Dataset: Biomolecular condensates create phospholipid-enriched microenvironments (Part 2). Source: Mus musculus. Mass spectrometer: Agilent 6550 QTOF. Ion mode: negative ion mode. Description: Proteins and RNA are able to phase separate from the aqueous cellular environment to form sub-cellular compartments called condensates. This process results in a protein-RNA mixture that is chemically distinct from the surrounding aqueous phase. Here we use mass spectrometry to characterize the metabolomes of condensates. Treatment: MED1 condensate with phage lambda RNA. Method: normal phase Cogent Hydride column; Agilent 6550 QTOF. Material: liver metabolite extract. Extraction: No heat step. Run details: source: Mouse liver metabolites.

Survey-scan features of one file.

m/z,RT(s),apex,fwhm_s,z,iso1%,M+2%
738.945,10,2.7e3,12,-,-,-
988.928,15,2.9e3,19,-,-,-
1238.910,17,2.6e3,16,-,-,-
1188.915,17,2.6e3,10,-,-,-
1038.926,17,2.2e3,12,-,-,-
1026.933,23,3.5e3,22,-,-,-
838.938,23,3.3e3,17,-,-,-
1044.932,23,3.2e3,16,-,-,-
938.933,26,3.1e3,9,-,-,-
1138.919,27,2.6e3,10,-,-,-
994.935,30,2.6e3,15,-,-,-
139.002,36,3.8e4,13,-,-,-
281.029,37,4.6e4,10,-,-,-
266.030,37,4.4e4,12,-,-,-
160.025,37,4.3e4,11,-,-,-
282.040,37,4.2e4,11,-,-,-
121.030,37,4.1e4,15,-,-,-
356.008,37,3.8e4,14,-,-,-
102.020,37,3.6e4,12,-,-,-
271.051,38,3.3e4,9,-,-,-
174.041,38,3.3e4,14,-,-,-
286.998,38,3.2e4,15,-,-,-
537.636,39,3.5e4,12,2,60,-
374.009,39,3.0e4,14,-,-,-
698.010,39,2.1e4,14,-,-,-
454.002,40,4.0e4,13,-,-,-
391.093,40,3.4e4,14,-,-,-
302.008,40,2.1e4,10,-,-,-
331.037,41,3.6e4,15,-,-,-
234.996,41,3.4e4,12,-,-,-
126.905,41,2.6e4,17,-,-,-
205.011,41,2.4e4,10,-,-,-
682.028,41,2.1e4,13,-,-,-
396.002,41,2.0e4,9,-,-,-
323.004,41,2.0e4,8,-,-,-
208.985,41,1.9e4,5,-,-,-
453.007,41,1.8e4,9,-,-,-
309.000,42,4.3e4,19,-,-,-
170.991,42,4.2e4,23,-,-,-
159.066,42,4.1e4,13,-,-,-
259.001,42,3.9e4,20,-,-,-
353.000,42,3.5e4,13,-,-,-
238.979,42,2.6e4,11,-,-,-
311.295,42,2.6e4,9,-,-,-
449.002,42,2.5e4,12,-,-,-
192.911,42,2.4e4,10,-,-,-
254.998,42,2.3e4,4,-,-,-
361.004,42,2.2e4,9,-,-,-
333.002,42,2.2e4,10,-,-,-
101.002,42,2.1e4,8,-,-,-
531.015,42,2.0e4,9,-,-,-
236.999,42,2.0e4,9,-,-,-
299.003,42,1.9e4,4,-,-,-
463.009,42,1.9e4,8,-,-,-
182.990,42,1.8e4,9,-,-,-
573.014,42,1.8e4,8,-,-,-
297.279,43,3.7e4,12,-,-,-
325.311,43,3.3e4,10,-,-,-
285.002,43,3.0e4,12,-,-,-
204.991,43,2.4e4,15,-,-,-
521.529,43,2.3e4,9,-,-,-
273.890,43,2.3e4,8,-,-,-
131.945,43,1.9e4,8,-,-,-
281.248,43,1.8e4,6,-,-,-
405.268,43,1.7e4,8,-,-,-
527.007,43,1.7e4,7,-,-,-
551.016,43,1.6e4,7,-,-,-
379.252,44,4.6e4,15,-,-,-
143.108,44,4.6e4,14,-,-,-
269.249,44,4.4e4,15,-,-,-
185.155,44,3.9e4,13,-,-,-
242.988,44,3.9e4,16,-,-,-
118.928,44,3.4e4,15,-,-,-
129.092,44,3.2e4,12,-,-,-
127.001,44,3.2e4,15,-,-,-
142.994,44,3.1e4,15,-,-,-
146.988,44,3.0e4,15,-,-,-
353.342,44,3.0e4,11,-,-,-
268.995,44,3.0e4,8,-,-,-
369.005,44,3.0e4,15,-,-,-
493.499,44,2.8e4,9,-,-,-
433.010,44,2.7e4,12,-,-,-
371.001,44,2.4e4,9,-,-,-
451.451,44,2.4e4,9,-,-,-
115.076,44,2.3e4,10,-,-,-
395.389,44,2.3e4,9,-,-,-
289.001,44,2.2e4,10,-,-,-
549.560,44,2.2e4,8,-,-,-
247.940,44,2.1e4,8,-,-,-
535.544,44,2.1e4,8,-,-,-
401.009,44,2.0e4,9,-,-,-
437.008,44,2.0e4,8,-,-,-
196.985,44,2.0e4,6,-,-,-
469.008,44,1.9e4,9,-,-,-
563.017,44,1.8e4,7,-,-,-
365.008,44,1.8e4,8,-,-,-
563.575,44,1.8e4,7,-,-,-
535.013,44,1.7e4,8,-,-,-
312.010,44,1.7e4,5,-,-,-
593.018,44,1.7e4,7,-,-,-
605.623,44,1.7e4,6,-,-,-
591.606,44,1.7e4,5,-,-,-
637.019,44,1.6e4,7,-,-,-
575.020,44,1.6e4,7,-,-,-
651.022,44,1.5e4,6,-,-,-
208.935,45,4.4e4,13,-,-,-
227.202,45,4.3e4,12,-,-,-
241.217,45,4.2e4,13,-,-,-
199.170,45,4.0e4,12,-,-,-
302.996,45,3.9e4,19,-,-,-
99.009,45,3.8e4,13,-,-,-
89.024,45,3.7e4,13,-,-,-
373.009,45,3.4e4,14,-,-,-
408.996,45,3.4e4,68,-,-,-
257.925,45,3.2e4,11,-,-,-
196.905,45,3.0e4,11,-,-,-
389.011,45,2.9e4,10,-,-,-
339.326,45,2.7e4,9,-,-,-
473.012,45,2.6e4,10,-,-,-
367.358,45,2.4e4,9,-,-,-
132.954,45,2.4e4,9,-,-,-
188.000,45,2.4e4,10,-,-,-
423.420,45,2.4e4,8,-,-,-
357.005,45,2.3e4,10,-,-,-
403.007,45,2.2e4,9,-,-,-
275.000,45,2.0e4,8,-,-,-
577.592,45,1.9e4,7,-,-,-
260.919,45,1.9e4,7,-,-,-
483.013,45,1.8e4,8,-,-,-
269.212,45,1.8e4,6,-,-,-
241.001,45,1.8e4,7,-,-,-
407.011,45,1.7e4,8,-,-,-
577.020,45,1.7e4,6,-,-,-
799.130,45,1.7e4,4,-,-,-
272.999,45,1.6e4,7,-,-,-
366.016,45,1.6e4,7,-,-,-
550.768,45,1.6e4,5,-,-,-
246.998,45,1.6e4,6,-,-,-
595.019,45,1.5e4,7,-,-,-
343.053,45,1.5e4,7,-,-,-
218.078,46,4.1e4,12,-,-,-
213.186,46,3.8e4,12,-,-,-
490.802,46,3.7e4,9,-,-,-
176.999,46,3.6e4,21,-,-,-
92.996,46,3.5e4,16,-,-,-
474.842,46,3.1e4,8,-,-,-
325.045,46,2.9e4,6,-,-,-
381.373,46,2.9e4,10,-,-,-
215.067,46,2.6e4,11,-,-,-
409.404,46,2.6e4,9,-,-,-
131.035,46,2.5e4,10,-,-,-
318.036,46,2.5e4,5,-,-,-
417.010,46,2.5e4,10,-,-,-
257.036,46,2.5e4,14,-,-,-
171.103,46,2.5e4,9,-,-,-
435.008,46,2.4e4,11,-,-,-
369.059,46,2.3e4,8,-,-,-
507.514,46,2.3e4,9,-,-,-
325.003,46,2.2e4,6,-,-,-
320.999,46,2.2e4,8,-,-,-
467.008,46,2.2e4,10,-,-,-
262.998,46,2.1e4,8,-,-,-
537.014,46,1.9e4,8,-,-,-
565.017,46,1.9e4,8,-,-,-
415.007,46,1.9e4,9,-,-,-
515.060,46,1.9e4,8,-,-,-
475.013,46,1.9e4,8,-,-,-
489.015,46,1.8e4,7,-,-,-
213.150,46,1.8e4,7,-,-,-
543.016,46,1.8e4,7,-,-,-
605.019,46,1.8e4,7,-,-,-
394.012,46,1.7e4,7,-,-,-
218.006,46,1.7e4,6,-,-,-
507.015,46,1.7e4,7,-,-,-
619.019,46,1.7e4,8,-,-,-
539.017,46,1.6e4,5,-,-,-
559.012,46,1.6e4,7,-,-,-
629.020,46,1.6e4,4,-,-,-
583.017,46,1.6e4,6,-,-,-
611.018,46,1.6e4,6,-,-,-
699.019,46,1.6e4,4,-,-,-
601.019,46,1.6e4,7,-,-,-
647.023,46,1.5e4,6,-,-,-
655.020,46,1.5e4,5,-,-,-
603.018,46,1.5e4,6,-,-,-
675.027,46,1.5e4,7,-,-,-
216.991,46,1.5e4,7,-,-,-
358.998,47,3.8e4,67,-,-,-
273.073,47,3.7e4,11,-,-,-
503.008,47,3.1e4,10,-,-,-
367.003,47,3.1e4,12,-,-,-
276.932,47,3.0e4,11,-,-,-
441.003,47,2.9e4,12,-,-,-
508.048,47,2.9e4,9,2,54,-
36.965,47,2.8e4,9,-,-,-
259.921,47,2.6e4,9,-,-,-
236.921,47,2.6e4,11,-,-,-
423.008,47,2.6e4,14,-,-,-
505.011,47,2.5e4,9,-,-,-
455.008,47,2.5e4,11,-,-,-
426.996,47,2.5e4,10,-,-,-
491.007,47,2.5e4,9,-,-,-
330.002,47,2.4e4,14,-,-,-
465.467,47,2.4e4,9,-,-,-
190.998,47,2.3e4,14,-,-,-
479.484,47,2.3e4,8,-,-,-
339.009,47,2.3e4,14,-,-,-
463.187,47,2.3e4,10,-,-,-
247.094,47,2.3e4,11,-,-,-
431.006,47,2.2e4,10,-,-,-
399.009,47,2.2e4,9,-,-,-
485.008,47,2.2e4,9,-,-,-
206.998,47,2.2e4,8,-,-,-
350.914,47,2.1e4,7,-,-,-
487.016,47,2.1e4,9,-,-,-
264.999,47,2.1e4,9,-,-,-
379.007,47,2.1e4,7,-,-,-
499.013,47,2.1e4,9,-,-,-
481.013,47,2.0e4,9,-,-,-
519.014,47,2.0e4,7,-,-,-
434.013,47,2.0e4,8,-,-,-
381.007,47,1.9e4,8,-,-,-
511.011,47,1.9e4,8,-,-,-
387.007,47,1.9e4,8,-,-,-
513.015,47,1.9e4,7,-,-,-
272.883,47,1.9e4,8,-,-,-
477.007,47,1.9e4,7,-,-,-
599.018,47,1.9e4,8,-,-,-
581.011,47,1.9e4,8,-,-,-
384.012,47,1.8e4,8,-,-,-
429.009,47,1.8e4,8,-,-,-
569.016,47,1.8e4,8,-,-,-
541.008,47,1.8e4,8,-,-,-
457.012,47,1.8e4,6,-,-,-
443.011,47,1.8e4,6,-,-,-
533.015,47,1.8e4,8,-,-,-
452.010,47,1.7e4,5,-,-,-
525.015,47,1.7e4,6,-,-,-
210.932,47,1.7e4,6,-,-,-
561.017,47,1.7e4,8,-,-,-
390.017,47,1.7e4,7,-,-,-
471.010,47,1.7e4,6,-,-,-
587.017,47,1.7e4,7,-,-,-
547.015,47,1.7e4,8,-,-,-
545.017,47,1.7e4,7,-,-,-
294.539,47,1.7e4,6,-,-,-
140.984,47,1.7e4,8,-,-,-
557.018,47,1.6e4,6,-,-,-
498.019,47,1.6e4,6,-,-,-
613.020,47,1.6e4,7,-,-,-
609.020,47,1.6e4,5,-,-,-
617.020,47,1.6e4,7,-,-,-
488.019,47,1.6e4,6,-,-,-
444.015,47,1.6e4,7,-,-,-
585.016,47,1.5e4,6,-,-,-
272.003,47,1.5e4,7,-,-,-
361.996,48,4.1e4,19,-,-,-
351.048,48,3.6e4,12,-,-,-
187.072,48,3.3e4,10,-,-,-
209.002,48,2.7e4,4,-,-,-
129.056,48,2.5e4,10,-,-,-
296.888,48,2.4e4,8,-,-,-
385.003,48,2.4e4,11,-,-,-
307.000,48,2.4e4,10,-,-,-
355.003,48,2.2e4,10,-,-,-
421.007,48,2.2e4,8,-,-,-
517.013,48,2.1e4,10,-,-,-
451.009,48,2.0e4,8,-,-,-
567.014,48,2.0e4,8,-,-,-
402.009,48,1.9e4,6,-,-,-
445.008,48,1.9e4,9,-,-,-
495.015,48,1.9e4,8,-,-,-
411.011,48,1.9e4,8,-,-,-
62.988,48,1.9e4,8,-,-,-
157.088,48,1.9e4,7,-,-,-
447.013,48,1.8e4,8,-,-,-
416.018,48,1.8e4,7,-,-,-
493.014,48,1.8e4,8,-,-,-
414.875,48,1.8e4,6,-,-,-
497.014,48,1.8e4,8,-,-,-
501.015,48,1.7e4,7,-,-,-
591.015,48,1.7e4,7,-,-,-
413.010,48,1.7e4,8,-,-,-
479.012,48,1.7e4,7,-,-,-
186.978,48,1.7e4,7,-,-,-
553.015,48,1.7e4,6,-,-,-
645.021,48,1.7e4,7,-,-,-
623.014,48,1.6e4,6,-,-,-
466.015,48,1.6e4,6,-,-,-
516.021,48,1.5e4,7,-,-,-
351.221,50,4.4e4,15,-,-,-
498.931,51,3.6e4,7,-,-,-
342.945,51,3.5e4,4,-,-,-
746.244,51,3.3e4,4,-,-,-
718.213,51,3.2e4,4,-,-,-
216.854,51,2.2e4,11,-,-,-
513.164,52,4.3e4,5,-,-,-
403.195,52,4.2e4,4,-,-,-
397.226,52,3.3e4,4,-,-,-
377.069,52,2.9e4,7,-,-,-
331.191,53,4.1e4,5,-,-,-
602.274,53,3.9e4,6,-,-,-
347.187,53,3.4e4,6,-,-,-
239.096,53,3.4e4,6,-,-,-
397.077,54,4.5e4,7,-,-,-
307.158,54,4.3e4,9,-,-,-
236.097,54,3.6e4,8,-,-,-
665.391,54,2.8e4,5,-,-,-
623.344,55,4.2e4,6,-,-,-
152.988,55,3.4e4,11,-,-,-
728.032,56,1.5e4,12,-,-,-
427.179,57,3.6e4,9,-,-,-
212.980,57,3.4e4,32,-,-,-
197.049,57,2.3e4,11,-,-,-
687.017,57,2.1e4,47,-,-,-
211.028,57,2.0e4,10,-,-,-
567.009,57,1.9e4,47,-,-,-
679.021,57,1.6e4,77,-,-,-
731.022,57,1.5e4,47,-,-,-
787.026,57,1.4e4,45,-,-,-
124.990,58,2.6e4,10,-,-,-
467.007,58,2.6e4,47,-,-,-
484.999,58,2.5e4,5,-,-,-
549.013,58,2.4e4,24,-,-,-
159.920,58,2.4e4,7,-,-,-
245.988,58,2.3e4,12,-,-,-
581.014,58,2.3e4,46,-,-,-
517.005,58,2.2e4,10,-,-,-
402.997,58,2.2e4,6,-,-,-
599.013,58,2.1e4,47,-,-,-
595.018,58,2.0e4,44,-,-,-
541.007,58,2.0e4,47,-,-,-
573.011,58,2.0e4,47,-,-,-
563.016,58,1.9e4,47,-,-,-
613.018,58,1.9e4,47,-,-,-
452.998,58,1.9e4,6,-,-,-
681.019,58,1.9e4,47,-,-,-
509.006,58,1.8e4,90,-,-,-
561.015,58,1.8e4,86,-,-,-
677.023,58,1.7e4,46,-,-,-
545.015,58,1.7e4,80,-,-,-
337.001,58,1.7e4,4,-,-,-
419.008,58,1.7e4,90,-,-,-
719.021,58,1.6e4,77,-,-,-
591.012,58,1.6e4,47,-,-,-
723.023,58,1.6e4,75,-,-,-
705.021,58,1.6e4,74,-,-,-
693.021,58,1.6e4,76,-,-,-
575.018,58,1.6e4,47,-,-,-
657.023,58,1.6e4,75,-,-,-
759.026,58,1.6e4,46,-,-,-
763.025,58,1.6e4,46,-,-,-
751.024,58,1.6e4,76,-,-,-
775.026,58,1.5e4,20,-,-,-
795.026,58,1.5e4,45,-,-,-
769.024,58,1.5e4,46,-,-,-
585.010,58,1.5e4,7,-,-,-
737.022,58,1.5e4,46,-,-,-
667.020,58,1.5e4,77,-,-,-
709.026,58,1.5e4,77,-,-,-
757.025,58,1.5e4,71,-,-,-
721.025,58,1.5e4,46,-,-,-
682.026,58,1.5e4,22,-,-,-
783.026,58,1.4e4,60,-,-,-
717.021,58,1.4e4,46,-,-,-
813.027,58,1.4e4,59,-,-,-
664.027,58,1.4e4,7,-,-,-
761.026,58,1.4e4,46,-,-,-
793.029,58,1.4e4,7,-,-,-
566.016,58,1.4e4,35,-,-,-
753.026,58,1.4e4,41,-,-,-
743.024,58,1.4e4,75,-,-,-
779.025,58,1.3e4,26,-,-,-
767.026,58,1.3e4,5,-,-,-
827.029,58,1.3e4,39,-,-,-
785.028,58,1.3e4,30,-,-,-
819.026,58,1.3e4,31,-,-,-
670.028,58,1.3e4,17,-,-,-
839.029,58,1.3e4,6,-,-,-
179.844,59,2.7e4,5,-,-,-
385.002,59,2.7e4,11,-,-,-
441.003,59,2.7e4,47,-,-,-
435.000,59,2.6e4,8,-,-,-
983.001,59,2.6e4,13,-,-,-
449.010,59,2.5e4,47,-,-,-
181.843,59,2.4e4,6,-,-,-
491.003,59,2.3e4,49,-,-,-
499.008,59,2.3e4,8,-,-,-
473.008,59,2.3e4,53,-,-,-
423.008,59,2.3e4,97,-,-,-
531.013,59,2.3e4,47,-,-,-
523.008,59,2.2e4,48,-,-,-
505.011,59,2.1e4,48,-,-,-
555.013,59,2.1e4,47,-,-,-
487.011,59,2.0e4,46,-,-,-
513.014,59,2.0e4,90,-,-,-
631.017,59,2.0e4,47,-,-,-
188.038,59,2.0e4,6,-,-,-
455.010,59,1.9e4,125,-,-,-
619.017,59,1.9e4,47,-,-,-
